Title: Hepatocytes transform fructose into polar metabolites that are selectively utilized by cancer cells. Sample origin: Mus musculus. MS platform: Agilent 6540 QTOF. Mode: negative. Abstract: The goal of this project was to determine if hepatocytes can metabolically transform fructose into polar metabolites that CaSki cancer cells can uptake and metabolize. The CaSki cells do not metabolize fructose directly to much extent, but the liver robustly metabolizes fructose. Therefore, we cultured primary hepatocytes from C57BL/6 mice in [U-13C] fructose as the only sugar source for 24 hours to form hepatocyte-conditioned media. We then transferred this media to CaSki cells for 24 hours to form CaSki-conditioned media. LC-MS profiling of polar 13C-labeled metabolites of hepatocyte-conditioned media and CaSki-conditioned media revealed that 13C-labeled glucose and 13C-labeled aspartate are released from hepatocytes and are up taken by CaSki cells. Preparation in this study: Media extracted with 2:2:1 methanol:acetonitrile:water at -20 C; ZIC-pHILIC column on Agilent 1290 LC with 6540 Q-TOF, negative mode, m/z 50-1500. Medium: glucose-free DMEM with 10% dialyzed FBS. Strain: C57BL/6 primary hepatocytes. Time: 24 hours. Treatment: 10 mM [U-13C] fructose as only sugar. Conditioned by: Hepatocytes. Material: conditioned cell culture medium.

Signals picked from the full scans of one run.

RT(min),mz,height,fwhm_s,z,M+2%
2.77,187.045,2.8e4,11,-,-
2.77,189.055,1.9e4,12,-,-
2.77,193.065,1.4e4,11,-,-
2.79,92.036,4.2e5,12,1,1
2.79,91.032,2.4e4,12,-,-
2.79,173.009,1.5e4,12,1,-
2.79,176.020,1.1e4,12,-,-
2.79,194.992,1.1e4,15,1,11
2.79,198.002,7.7e3,11,-,-
2.79,186.048,7.2e3,11,-,-
2.79,213.004,4.1e3,11,-,-
2.79,204.051,3.7e3,10,-,-
2.80,129.019,3.3e4,12,1,10
2.80,89.025,3.0e4,9,1,-
2.80,132.029,2.3e4,12,-,-
2.80,182.068,3.8e3,9,1,-
2.82,224.062,6.6e3,11,-,-
2.82,151.001,3.9e3,23,1,-
2.85,146.968,6.7e4,9,-,-
2.85,101.986,1.4e4,15,-,-
2.85,145.979,5.7e3,31,-,-
2.85,123.991,3.7e3,11,-,-
2.87,61.989,5.2e4,10,-,-
2.89,333.095,1.0e4,9,1,-
2.97,209.045,3.6e3,8,-,-
2.97,241.071,3.4e3,8,-,-
2.99,178.075,3.2e3,12,-,-
3.00,146.048,8.1e3,9,-,-
3.04,208.122,7.2e3,11,1,-
3.09,210.047,2.5e4,18,1,-
3.09,166.022,6.5e3,12,-,-
3.22,328.429,3.0e3,19,-,-
3.24,381.410,8.7e3,20,-,-
3.24,401.404,5.0e3,17,-,-
3.24,1081.724,3.8e3,23,-,-
3.25,434.393,7.1e3,21,-,-
3.25,997.741,3.3e3,18,-,-
3.27,679.844,5.3e3,16,-,-
3.27,785.810,3.6e3,17,-,-
3.29,891.776,5.3e3,17,-,-
3.29,719.832,3.2e3,14,-,-
3.30,150.017,8.6e4,13,-,-
3.30,361.949,3.1e4,15,1,4
3.30,234.003,1.5e4,13,1,-
3.30,372.109,1.2e4,8,1,16
3.30,363.020,1.0e4,9,1,-
3.30,428.992,9.7e3,9,1,9
3.30,323.027,8.8e3,9,1,-
3.30,573.880,8.6e3,15,-,-
3.30,168.030,4.9e3,15,-,-
3.30,111.021,4.4e3,11,-,-
3.30,131.047,4.1e3,13,-,-
3.30,574.945,3.7e3,11,-,-
3.30,618.938,3.7e3,10,1,-
3.30,640.922,3.5e3,11,-,-
3.30,501.436,3.0e3,10,-,-
3.32,128.037,1.2e6,13,1,2
3.32,212.021,6.0e4,13,1,3
3.32,190.012,5.6e4,13,1,2
3.32,255.985,4.6e4,14,1,3
3.32,295.978,3.4e4,15,1,-
3.32,467.914,2.6e4,15,-,-
3.32,401.941,2.6e4,15,-,-
3.32,257.081,2.4e4,9,1,-
3.32,279.064,2.3e4,9,1,-
3.32,507.907,1.4e4,15,-,-
3.32,301.046,9.4e3,9,1,-
3.32,468.980,8.8e3,9,-,-
3.32,534.957,8.4e3,9,-,-
3.32,339.962,5.9e3,13,-,-
3.32,613.866,5.4e3,14,-,-
3.32,414.932,4.7e3,11,-,-
3.32,381.942,4.0e3,14,-,-
3.32,1232.748,3.3e3,14,1,-
3.34,434.924,3.9e3,11,-,-
3.34,448.454,3.5e3,11,-,-
3.34,551.897,3.1e3,15,-,-
3.35,151.021,5.9e3,12,-,-
3.39,91.040,3.5e3,11,-,-
3.44,126.021,3.5e3,13,-,-
3.47,144.032,2.0e4,12,-,-
3.52,758.762,3.0e3,24,-,-
3.54,415.998,4.6e3,12,-,-
3.55,164.074,2.7e5,12,1,1
3.55,248.057,1.6e4,13,-,-
3.55,204.067,1.5e4,12,1,-
3.55,521.962,8.4e3,12,1,9
3.55,587.934,8.3e3,12,-,-
3.55,481.969,7.7e3,11,1,-
3.55,351.136,6.3e3,10,1,-
3.55,270.040,4.9e3,12,-,-
3.55,376.005,4.5e3,10,-,-
3.55,310.032,3.7e3,10,-,-
3.57,627.927,6.0e3,12,1,-
3.57,693.900,4.6e3,11,-,-
3.60,281.112,7.7e3,17,1,-
3.60,229.939,3.4e3,135,-,-
3.64,59.025,3.3e4,9,-,-
3.65,60.993,4.3e4,11,-,-
3.65,103.017,3.0e4,10,1,-
